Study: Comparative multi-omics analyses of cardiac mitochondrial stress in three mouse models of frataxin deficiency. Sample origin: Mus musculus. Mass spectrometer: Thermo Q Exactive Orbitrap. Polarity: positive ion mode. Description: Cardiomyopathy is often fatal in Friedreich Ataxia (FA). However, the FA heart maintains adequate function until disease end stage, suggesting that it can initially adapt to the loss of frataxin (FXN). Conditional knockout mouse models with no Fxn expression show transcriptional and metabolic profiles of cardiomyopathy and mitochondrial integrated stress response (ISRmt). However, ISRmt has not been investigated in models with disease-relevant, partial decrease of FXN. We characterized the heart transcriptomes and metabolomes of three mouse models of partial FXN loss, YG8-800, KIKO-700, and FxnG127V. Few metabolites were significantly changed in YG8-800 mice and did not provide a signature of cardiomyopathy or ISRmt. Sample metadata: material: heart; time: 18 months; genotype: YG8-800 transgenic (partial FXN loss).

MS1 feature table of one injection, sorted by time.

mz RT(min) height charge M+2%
255.064 12.47 1.1e5 - -
92.070 12.47 5.7e4 - -
386.231 12.47 4.3e4 - -
227.115 12.47 3.7e4 - -
155.118 12.47 2.9e4 - -
664.170 12.47 2.8e4 - -
181.083 12.47 2.7e4 - -
70.065 12.47 2.6e4 - -
625.114 12.49 2.0e5 1 -
874.095 12.49 1.0e5 1 -
472.000 12.49 7.0e4 - -
405.008 12.49 5.8e4 - -
899.027 12.49 3.0e4 - -
458.181 12.51 2.5e5 1 -
382.100 12.51 5.2e4 - -
465.991 12.51 3.6e4 - -
158.117 12.51 3.2e4 - -
164.056 12.53 2.3e5 - -
347.149 12.53 1.4e5 1 -
630.070 12.53 7.3e4 - -
422.035 12.53 6.7e4 - -
484.275 12.53 6.5e4 - -
469.048 12.53 5.8e4 - -
632.146 12.53 3.9e4 - -
284.694 12.53 3.0e4 - -
136.056 12.55 5.8e4 - -
323.108 12.55 3.7e4 - -
247.106 12.55 2.9e4 - -
227.099 12.55 2.7e4 - -
706.064 12.57 3.1e4 - -
776.082 12.59 2.0e5 1 -
248.090 12.59 1.2e5 - -
697.100 12.59 7.6e4 - -
248.020 12.59 6.1e4 - -
798.064 12.59 4.8e4 - -
547.996 12.59 3.0e4 - -
490.073 12.59 2.5e4 - -
138.055 12.61 4.1e5 1 -
371.036 12.61 2.8e5 1 -
226.038 12.61 2.4e5 - -
144.065 12.61 2.2e5 - -
266.088 12.61 1.4e5 - -
168.065 12.61 1.2e5 - -
166.049 12.61 8.3e4 - -
248.077 12.61 6.6e4 - -
212.103 12.61 6.5e4 - -
526.013 12.61 6.4e4 - -
208.027 12.61 6.2e4 - -
136.057 12.61 4.6e4 - -
751.087 12.61 3.9e4 - -
119.035 12.61 3.6e4 - -
256.165 12.61 3.4e4 - -
672.105 12.61 2.9e4 - -
178.072 12.61 2.9e4 - -
160.061 12.61 2.7e4 - -
610.183 12.61 2.7e4 - -
443.047 12.61 2.7e4 - -
487.116 12.63 3.4e5 1 9
191.066 12.63 2.5e5 - -
126.055 12.63 1.6e5 - -
229.083 12.63 9.0e4 - -
447.031 12.63 8.6e4 - -
212.105 12.63 7.5e4 - -
221.077 12.63 6.0e4 - -
136.067 12.63 5.0e4 - -
425.035 12.63 4.6e4 - -
488.003 12.63 4.1e4 - -
444.031 12.63 3.5e4 - -
688.065 12.65 1.1e5 - -
231.026 12.65 6.1e4 - -
666.929 12.65 5.3e4 - -
248.052 12.65 5.0e4 - -
253.008 12.65 4.5e4 - -
270.064 12.65 4.2e4 - -
567.969 12.65 4.1e4 - -
745.911 12.65 4.1e4 - -
401.060 12.65 3.7e4 - -
193.133 12.65 3.1e4 - -
613.158 12.65 3.1e4 - -
767.893 12.65 3.1e4 - -
212.032 12.65 2.7e4 - -
531.863 12.65 2.6e4 - -
357.933 12.65 2.6e4 - -
665.946 12.65 2.6e4 - -
433.886 12.67 2.5e5 - -
300.084 12.67 1.6e5 - -
346.040 12.67 1.1e5 - -
400.900 12.67 9.2e4 - -
202.107 12.67 8.3e4 - -
134.045 12.67 8.2e4 - -
221.149 12.67 7.2e4 - -
213.015 12.67 4.9e4 - -
507.918 12.67 3.6e4 - -
311.964 12.67 3.5e4 - -
271.105 12.67 3.4e4 - -
392.914 12.67 3.3e4 - -
294.937 12.67 3.2e4 - -
641.934 12.67 3.0e4 - -
221.021 12.67 2.9e4 - -
399.903 12.67 2.6e4 - -
